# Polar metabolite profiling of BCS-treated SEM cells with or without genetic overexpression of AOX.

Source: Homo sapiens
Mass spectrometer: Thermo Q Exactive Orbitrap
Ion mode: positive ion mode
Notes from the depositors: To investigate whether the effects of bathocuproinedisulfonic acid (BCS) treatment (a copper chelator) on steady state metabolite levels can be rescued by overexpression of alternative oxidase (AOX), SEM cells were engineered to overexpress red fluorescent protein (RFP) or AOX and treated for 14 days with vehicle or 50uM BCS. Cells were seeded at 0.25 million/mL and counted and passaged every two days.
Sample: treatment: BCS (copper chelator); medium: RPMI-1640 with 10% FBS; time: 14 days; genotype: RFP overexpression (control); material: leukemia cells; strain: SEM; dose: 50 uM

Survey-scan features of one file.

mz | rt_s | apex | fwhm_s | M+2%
162.961 | 772 | 3.9e4 | 15 | -
446.093 | 774 | 4.3e4 | 17 | -
161.128 | 776 | 4.9e5 | 20 | -
144.102 | 776 | 2.0e5 | 20 | -
158.117 | 782 | 5.0e4 | 404 | -
621.187 | 782 | 4.0e4 | 26 | -
526.996 | 783 | 7.8e4 | 15 | -
548.965 | 785 | 6.5e4 | 19 | -
175.144 | 785 | 6.4e4 | 20 | -
243.157 | 785 | 3.4e4 | 17 | -
523.996 | 786 | 3.1e5 | 19 | -
563.973 | 786 | 5.3e4 | 19 | -
598.066 | 786 | 5.2e4 | 11 | -
405.007 | 786 | 5.0e4 | 12 | -
830.586 | 788 | 6.2e4 | 20 | -
586.991 | 788 | 4.0e4 | 19 | -
545.965 | 789 | 1.4e5 | 22 | 16
255.097 | 789 | 4.6e4 | 43 | -
621.563 | 789 | 4.2e4 | 37 | -
567.943 | 791 | 3.8e4 | 22 | -
366.064 | 793 | 5.3e4 | 16 | -
405.967 | 793 | 4.2e4 | 19 | -
451.937 | 794 | 3.5e4 | 17 | -
499.001 | 796 | 4.9e4 | 20 | -
127.061 | 797 | 1.2e5 | 111 | -
184.180 | 800 | 9.1e4 | 459 | -
101.071 | 811 | 7.6e4 | 101 | -
734.977 | 816 | 4.3e4 | 20 | -
988.699 | 817 | 4.5e4 | 19 | -
539.992 | 819 | 6.3e4 | 19 | -
988.639 | 819 | 4.6e4 | 22 | -
988.521 | 821 | 3.8e4 | 11 | -
199.091 | 822 | 8.8e4 | 17 | -
84.080 | 822 | 5.1e4 | 19 | -
177.108 | 822 | 4.8e4 | 19 | -
191.076 | 822 | 3.9e4 | 17 | -
988.582 | 822 | 3.8e4 | 16 | -
154.123 | 824 | 1.7e5 | 17 | -
246.180 | 824 | 1.6e5 | 17 | -
137.116 | 824 | 7.3e4 | 17 | -
136.100 | 825 | 8.5e4 | 14 | -
90.094 | 825 | 7.0e4 | 19 | -
154.130 | 825 | 4.0e4 | 17 | -
286.055 | 827 | 5.3e4 | 11 | -
476.194 | 827 | 3.5e4 | 6 | -
382.013 | 827 | 3.5e4 | 8 | -
304.065 | 828 | 1.9e5 | 11 | -
366.038 | 828 | 1.6e5 | 12 | -
360.031 | 828 | 1.5e5 | 11 | -
367.132 | 828 | 9.2e4 | 12 | -
276.070 | 828 | 4.7e4 | 12 | -
665.125 | 828 | 4.7e4 | 6 | -
388.020 | 828 | 4.2e4 | 12 | -
194.044 | 828 | 3.6e4 | 9 | -
385.071 | 828 | 3.4e4 | 8 | -
536.007 | 833 | 3.9e4 | 19 | -
779.420 | 836 | 8.2e4 | 11 | -
715.054 | 838 | 5.1e4 | 15 | -
779.874 | 841 | 4.7e4 | 32 | -
714.386 | 841 | 3.5e4 | 16 | -
779.602 | 842 | 9.5e4 | 23 | -
714.803 | 842 | 8.6e4 | 23 | -
857.259 | 842 | 4.6e4 | 28 | -
857.360 | 842 | 4.5e4 | 22 | -
714.636 | 844 | 1.3e5 | 6 | -
779.510 | 844 | 8.9e4 | 26 | -
779.328 | 844 | 5.6e4 | 23 | -
714.720 | 845 | 9.9e4 | 32 | -
779.783 | 845 | 9.5e4 | 20 | -
857.160 | 845 | 4.7e4 | 25 | -
185.118 | 847 | 1.1e5 | 12 | -
714.469 | 847 | 8.8e4 | 23 | -
779.692 | 848 | 8.6e4 | 26 | -
221.003 | 848 | 7.1e4 | 14 | -
138.105 | 850 | 7.9e4 | 9 | -
157.108 | 850 | 4.8e4 | 17 | -
179.090 | 850 | 4.1e4 | 36 | -
213.074 | 850 | 4.0e4 | 17 | -
371.020 | 850 | 3.8e4 | 17 | -
176.116 | 851 | 4.2e5 | 22 | -
158.092 | 851 | 2.8e5 | 18 | -
130.097 | 851 | 2.0e5 | 17 | -
175.126 | 851 | 1.9e5 | 20 | -
70.065 | 851 | 1.5e5 | 22 | -
714.553 | 851 | 1.0e5 | 20 | -
366.064 | 851 | 9.0e4 | 17 | -
175.180 | 851 | 8.4e4 | 18 | -
185.120 | 851 | 8.0e4 | 14 | -
187.131 | 851 | 6.9e4 | 19 | -
714.970 | 851 | 5.8e4 | 36 | -
175.131 | 851 | 5.3e4 | 17 | -
238.114 | 851 | 4.6e4 | 20 | -
115.050 | 851 | 4.1e4 | 222 | -
175.104 | 851 | 3.5e4 | 12 | -
197.100 | 853 | 3.6e5 | 18 | -
218.186 | 853 | 2.4e5 | 51 | -
185.118 | 853 | 1.5e5 | 19 | -
229.090 | 853 | 7.7e4 | 15 | -
253.096 | 853 | 7.3e4 | 17 | -
857.560 | 853 | 5.2e4 | 23 | -
203.222 | 853 | 4.3e4 | 17 | -
175.110 | 855 | 2.6e5 | 17 | -
219.082 | 855 | 1.5e5 | 15 | -
714.887 | 855 | 6.5e4 | 25 | -
125.038 | 855 | 4.1e4 | 317 | -
184.130 | 856 | 2.2e5 | 20 | -
207.109 | 856 | 1.8e5 | 18 | -
175.125 | 856 | 1.4e5 | 17 | -
580.952 | 856 | 1.0e5 | 15 | -
167.103 | 856 | 9.2e4 | 18 | -
138.105 | 856 | 9.1e4 | 11 | -
75.075 | 856 | 7.7e4 | 20 | -
82.013 | 856 | 4.6e4 | 312 | -
175.057 | 856 | 4.5e4 | 20 | -
122.084 | 856 | 3.4e4 | 20 | -
558.983 | 858 | 1.1e5 | 14 | -
222.112 | 858 | 5.2e4 | 387 | -
97.991 | 867 | 7.8e4 | 318 | -
993.497 | 867 | 3.6e4 | 19 | -
745.939 | 873 | 5.7e4 | 16 | -
828.584 | 873 | 3.5e4 | 48 | -
723.970 | 875 | 7.7e4 | 14 | -
709.784 | 881 | 9.7e4 | 33 | -
189.134 | 881 | 8.1e4 | 17 | -
539.992 | 883 | 8.9e4 | 39 | -
561.956 | 883 | 3.6e4 | 34 | -
521.063 | 884 | 9.3e4 | 14 | -
218.110 | 892 | 7.2e4 | 471 | -
714.720 | 895 | 4.4e4 | 12 | -
139.018 | 898 | 9.5e4 | 421 | -
710.500 | 904 | 4.2e4 | 37 | -
72.081 | 907 | 2.3e5 | 294 | -
273.253 | 907 | 3.4e4 | 96 | -
330.007 | 911 | 3.6e4 | 435 | -
617.942 | 912 | 3.4e4 | 14 | -
257.932 | 914 | 1.2e5 | 17 | -
262.887 | 917 | 4.3e4 | 17 | -
464.371 | 918 | 3.5e4 | 96 | -
434.953 | 920 | 7.6e4 | 17 | -
180.044 | 920 | 6.0e4 | 216 | -
296.044 | 920 | 4.6e4 | 98 | -
456.936 | 921 | 2.0e5 | 20 | 9
497.951 | 921 | 4.8e4 | 19 | -
478.918 | 921 | 3.7e4 | 19 | -
429.998 | 923 | 1.2e5 | 15 | -
241.154 | 923 | 5.9e4 | 477 | -
472.910 | 923 | 4.8e4 | 17 | -
276.195 | 923 | 4.2e4 | 448 | -
450.928 | 923 | 3.5e4 | 12 | -
475.968 | 924 | 5.2e4 | 20 | -
136.105 | 928 | 4.1e4 | 456 | -
116.045 | 931 | 1.6e5 | 47 | -
134.056 | 931 | 1.2e5 | 39 | -
252.996 | 931 | 3.6e4 | 364 | -
169.122 | 932 | 4.7e4 | 383 | -
141.051 | 934 | 4.3e4 | 283 | -
172.133 | 940 | 1.6e5 | 520 | -
322.908 | 940 | 3.5e4 | 224 | -
182.165 | 941 | 4.4e4 | 425 | -
186.148 | 943 | 3.7e4 | 403 | -
89.107 | 946 | 2.0e5 | 272 | -
284.196 | 946 | 5.4e4 | 92 | -
212.164 | 948 | 4.8e4 | 177 | -
798.991 | 954 | 8.4e4 | 25 | 24
164.067 | 955 | 2.0e5 | 456 | -
233.174 | 980 | 4.2e4 | 453 | -
139.111 | 982 | 4.4e4 | 171 | -
311.944 | 985 | 5.2e4 | 126 | -
122.006 | 988 | 3.6e4 | 256 | -
274.993 | 994 | 5.7e4 | 135 | -
231.158 | 996 | 4.2e4 | 168 | -
233.967 | 998 | 5.0e4 | 112 | -
158.165 | 999 | 4.3e5 | 73 | -
221.016 | 999 | 3.8e4 | 143 | -
177.148 | 1004 | 4.3e4 | 456 | -
378.898 | 1004 | 4.2e4 | 108 | -
420.998 | 1005 | 5.8e4 | 17 | -
346.980 | 1005 | 3.6e4 | 126 | -
375.935 | 1008 | 7.2e4 | 128 | -
452.879 | 1012 | 5.3e4 | 126 | -
256.983 | 1013 | 3.8e4 | 114 | -
176.139 | 1016 | 4.1e4 | 92 | -
351.935 | 1019 | 8.5e4 | 128 | -
352.919 | 1021 | 3.4e4 | 58 | -
152.128 | 1026 | 7.8e4 | 524 | -
367.091 | 1030 | 6.3e4 | 92 | -
165.087 | 1043 | 1.9e5 | 31 | -
709.928 | 1043 | 4.6e4 | 8 | -
119.039 | 1043 | 4.1e4 | 111 | -
297.959 | 1044 | 6.4e4 | 104 | -
198.000 | 1044 | 5.7e4 | 120 | -
273.959 | 1046 | 4.6e4 | 90 | -
161.050 | 1049 | 6.9e4 | 97 | -
143.039 | 1051 | 1.6e5 | 122 | -
438.839 | 1054 | 4.8e4 | 53 | -
374.901 | 1057 | 1.4e5 | 98 | -
440.941 | 1057 | 1.3e5 | 25 | -
197.016 | 1058 | 7.9e4 | 126 | -
462.923 | 1058 | 7.7e4 | 23 | -
274.943 | 1058 | 3.6e4 | 97 | -
296.924 | 1060 | 1.0e5 | 39 | -
186.944 | 1061 | 1.0e5 | 58 | -
218.948 | 1063 | 5.5e4 | 19 | -
362.896 | 1063 | 4.7e4 | 14 | -
184.919 | 1063 | 3.4e4 | 25 | -
464.841 | 1065 | 5.1e4 | 8 | -
570.806 | 1065 | 3.9e4 | 9 | -
151.111 | 1066 | 4.9e4 | 466 | -
290.883 | 1072 | 9.0e4 | 6 | -
162.953 | 1074 | 9.0e4 | 6 | -
202.921 | 1074 | 8.6e4 | 45 | -
128.913 | 1075 | 2.8e5 | 10 | -
84.963 | 1075 | 1.6e5 | 10 | -
186.911 | 1075 | 9.4e4 | 4 | -
234.076 | 1077 | 2.8e5 | 35 | -
226.904 | 1077 | 2.0e5 | 28 | -
331.207 | 1078 | 1.7e5 | 31 | -
239.088 | 1078 | 1.7e5 | 28 | -
199.169 | 1078 | 1.6e5 | 18 | -
286.927 | 1078 | 1.5e5 | 15 | -
115.123 | 1078 | 1.4e5 | 237 | -
149.059 | 1078 | 1.4e5 | 495 | -
77.642 | 1078 | 9.9e4 | 13 | -
292.875 | 1080 | 4.7e5 | 22 | -
992.721 | 1080 | 3.0e5 | 21 | -
332.867 | 1080 | 3.0e5 | 23 | -
972.712 | 1080 | 2.8e5 | 21 | -
128.979 | 1080 | 1.5e5 | 12 | -
441.295 | 1080 | 1.4e5 | 18 | -
72.757 | 1080 | 1.2e5 | 19 | -
111.055 | 1080 | 1.2e5 | 501 | -
80.085 | 1080 | 1.2e5 | 7 | -
79.646 | 1080 | 7.9e4 | 9 | -
895.777 | 1081 | 5.4e5 | 16 | -
274.897 | 1081 | 5.4e5 | 23 | -
677.805 | 1081 | 4.6e5 | 18 | -
128.961 | 1081 | 4.2e5 | 16 | -
169.949 | 1081 | 3.7e5 | 31 | -
398.838 | 1081 | 2.3e5 | 21 | -
899.722 | 1081 | 2.1e5 | 6 | -
171.099 | 1081 | 2.1e5 | 25 | -
856.257 | 1081 | 2.0e5 | 10 | -
73.195 | 1081 | 2.0e5 | 19 | -
845.265 | 1081 | 1.9e5 | 22 | -
686.322 | 1081 | 1.9e5 | 19 | -
128.937 | 1081 | 1.8e5 | 25 | -
102.974 | 1081 | 1.6e5 | 19 | -
209.972 | 1081 | 1.6e5 | 13 | -
294.872 | 1081 | 1.4e5 | 28 | -
274.788 | 1081 | 1.2e5 | 21 | -
84.969 | 1081 | 9.0e4 | 9 | -
593.803 | 1083 | 3.6e5 | 23 | -
784.728 | 1083 | 3.5e5 | 16 | -
979.757 | 1083 | 3.3e5 | 16 | -
758.809 | 1083 | 3.2e5 | 18 | -
128.940 | 1083 | 2.9e5 | 19 | -
842.791 | 1083 | 2.7e5 | 19 | -
770.304 | 1083 | 2.5e5 | 7 | -
447.345 | 1083 | 1.9e5 | 19 | -
844.712 | 1083 | 1.9e5 | 18 | -
876.267 | 1083 | 1.9e5 | 25 | -
772.277 | 1083 | 1.8e5 | 10 | -
806.755 | 1083 | 1.7e5 | 13 | -
971.242 | 1083 | 1.6e5 | 18 | -
604.318 | 1083 | 1.4e5 | 18 | -
215.124 | 1083 | 1.3e5 | 10 | -
82.089 | 1083 | 1.3e5 | 15 | -
425.285 | 1083 | 1.3e5 | 19 | -
466.839 | 1084 | 5.4e5 | 21 | -
731.747 | 1084 | 5.2e5 | 13 | -
835.752 | 1084 | 5.2e5 | 15 | -
526.830 | 1084 | 4.7e5 | 21 | -
601.845 | 1084 | 4.7e5 | 21 | -
793.757 | 1084 | 4.3e5 | 18 | -
572.802 | 1084 | 3.8e5 | 21 | -
340.858 | 1084 | 3.6e5 | 26 | -
398.882 | 1084 | 3.4e5 | 26 | -
340.901 | 1084 | 3.2e5 | 28 | -
837.715 | 1084 | 3.0e5 | 25 | -
961.721 | 1084 | 3.0e5 | 12 | -
817.712 | 1084 | 2.9e5 | 15 | -
73.196 | 1084 | 2.8e5 | 13 | -
169.979 | 1084 | 2.7e5 | 21 | -
435.852 | 1084 | 2.6e5 | 25 | -
497.854 | 1084 | 2.3e5 | 21 | -
814.269 | 1084 | 2.0e5 | 15 | -
266.943 | 1084 | 1.9e5 | 16 | -
697.313 | 1084 | 1.9e5 | 21 | -
413.858 | 1084 | 1.8e5 | 19 | -
315.904 | 1084 | 1.8e5 | 23 | -
890.701 | 1084 | 1.8e5 | 28 | -
462.876 | 1084 | 1.7e5 | 25 | -
438.877 | 1084 | 1.7e5 | 23 | -
438.830 | 1084 | 1.5e5 | 26 | -
147.168 | 1084 | 1.4e5 | 35 | -
859.702 | 1084 | 1.3e5 | 9 | -
80.085 | 1084 | 1.3e5 | 10 | -
544.796 | 1084 | 1.2e5 | 12 | -
273.166 | 1084 | 1.1e5 | 35 | -
862.801 | 1084 | 1.1e5 | 13 | -
157.083 | 1085 | 4.9e5 | 28 | -
539.846 | 1085 | 4.7e5 | 18 | -
689.766 | 1085 | 3.5e5 | 16 | -
937.771 | 1085 | 3.4e5 | 21 | -
708.305 | 1085 | 3.4e5 | 12 | -
170.950 | 1085 | 3.3e5 | 26 | -
572.819 | 1085 | 2.9e5 | 12 | -
877.738 | 1085 | 2.7e5 | 19 | -
466.885 | 1085 | 2.7e5 | 18 | -
728.315 | 1085 | 2.6e5 | 16 | -
834.280 | 1085 | 2.4e5 | 15 | -
615.306 | 1085 | 2.4e5 | 15 | -
921.706 | 1085 | 2.3e5 | 15 | -
854.285 | 1085 | 2.1e5 | 12 | -
340.897 | 1085 | 2.1e5 | 23 | -
77.642 | 1085 | 2.1e5 | 13 | -
582.336 | 1085 | 2.0e5 | 18 | -
317.914 | 1085 | 1.9e5 | 22 | -
679.263 | 1085 | 1.9e5 | 23 | -
943.678 | 1085 | 1.9e5 | 21 | -
626.283 | 1085 | 1.8e5 | 16 | -
504.803 | 1085 | 1.8e5 | 16 | -
730.289 | 1085 | 1.8e5 | 23 | -
865.276 | 1085 | 1.8e5 | 7 | -
613.333 | 1085 | 1.8e5 | 15 | -
635.316 | 1085 | 1.8e5 | 19 | -
741.279 | 1085 | 1.7e5 | 12 | -
822.735 | 1085 | 1.7e5 | 21 | -
678.805 | 1085 | 1.6e5 | 23 | -
907.270 | 1085 | 1.5e5 | 22 | -
710.278 | 1085 | 1.5e5 | 16 | -
422.869 | 1085 | 1.3e5 | 25 | -
185.114 | 1085 | 1.3e5 | 26 | -
75.199 | 1085 | 1.1e5 | 18 | -
91.420 | 1085 | 8.2e4 | 19 | -
888.732 | 1087 | 3.7e5 | 16 | -
824.759 | 1087 | 3.7e5 | 22 | -
426.865 | 1087 | 3.2e5 | 25 | -
773.747 | 1087 | 3.0e5 | 21 | -
477.844 | 1087 | 2.8e5 | 18 | -
739.307 | 1087 | 2.7e5 | 16 | -
930.722 | 1087 | 2.6e5 | 18 | -
750.293 | 1087 | 2.5e5 | 13 | -
994.695 | 1087 | 2.5e5 | 25 | -
70.753 | 1087 | 2.3e5 | 16 | -
677.304 | 1087 | 2.3e5 | 21 | -
606.291 | 1087 | 2.2e5 | 19 | -
666.317 | 1087 | 2.1e5 | 19 | -
949.258 | 1087 | 2.1e5 | 18 | -
75.200 | 1087 | 2.0e5 | 19 | -
655.326 | 1087 | 1.9e5 | 26 | -
846.737 | 1087 | 1.9e5 | 18 | -
657.298 | 1087 | 1.8e5 | 22 | -
792.286 | 1087 | 1.8e5 | 16 | -
466.853 | 1087 | 1.8e5 | 23 | -
528.886 | 1087 | 1.6e5 | 12 | -
951.232 | 1087 | 1.6e5 | 10 | -
106.971 | 1087 | 1.5e5 | 23 | -
408.867 | 1087 | 1.5e5 | 23 | -
84.970 | 1087 | 1.4e5 | 7 | -
896.780 | 1087 | 1.3e5 | 9 | -
89.416 | 1087 | 1.2e5 | 10 | -
86.973 | 1087 | 1.1e5 | 16 | -
70.315 | 1087 | 1.0e5 | 23 | -
77.639 | 1087 | 1.0e5 | 25 | -
79.646 | 1087 | 9.9e4 | 15 | -
125.071 | 1087 | 9.8e4 | 19 | -
91.859 | 1087 | 9.1e4 | 7 | -
709.778 | 1088 | 5.0e5 | 18 | -
751.764 | 1088 | 4.6e5 | 19 | -
316.919 | 1088 | 4.3e5 | 25 | -
908.739 | 1088 | 4.2e5 | 16 | -
919.732 | 1088 | 3.5e5 | 21 | -
981.730 | 1088 | 3.4e5 | 21 | -
250.948 | 1088 | 2.9e5 | 21 | -
248.930 | 1088 | 2.7e5 | 19 | -
823.288 | 1088 | 2.5e5 | 18 | -
173.078 | 1088 | 2.5e5 | 25 | -
128.966 | 1088 | 2.5e5 | 21 | -
719.297 | 1088 | 2.3e5 | 19 | -
528.852 | 1088 | 2.3e5 | 15 | -
712.251 | 1088 | 2.2e5 | 21 | -
332.914 | 1088 | 2.1e5 | 22 | -
761.285 | 1088 | 2.1e5 | 9 | -
929.253 | 1088 | 1.8e5 | 21 | -
983.705 | 1088 | 1.7e5 | 16 | -
261.130 | 1088 | 1.7e5 | 23 | -
646.307 | 1088 | 1.6e5 | 16 | -
940.244 | 1088 | 1.6e5 | 13 | -
688.296 | 1088 | 1.5e5 | 21 | -
234.898 | 1088 | 1.4e5 | 16 | -
342.895 | 1088 | 1.3e5 | 26 | -
85.219 | 1088 | 1.0e5 | 25 | -
488.840 | 1090 | 5.1e5 | 21 | -
939.744 | 1090 | 4.8e5 | 19 | -
274.922 | 1090 | 4.3e5 | 26 | -
655.827 | 1090 | 3.8e5 | 25 | -
674.829 | 1090 | 3.6e5 | 22 | -
465.884 | 1090 | 3.3e5 | 23 | -
815.740 | 1090 | 3.1e5 | 19 | -
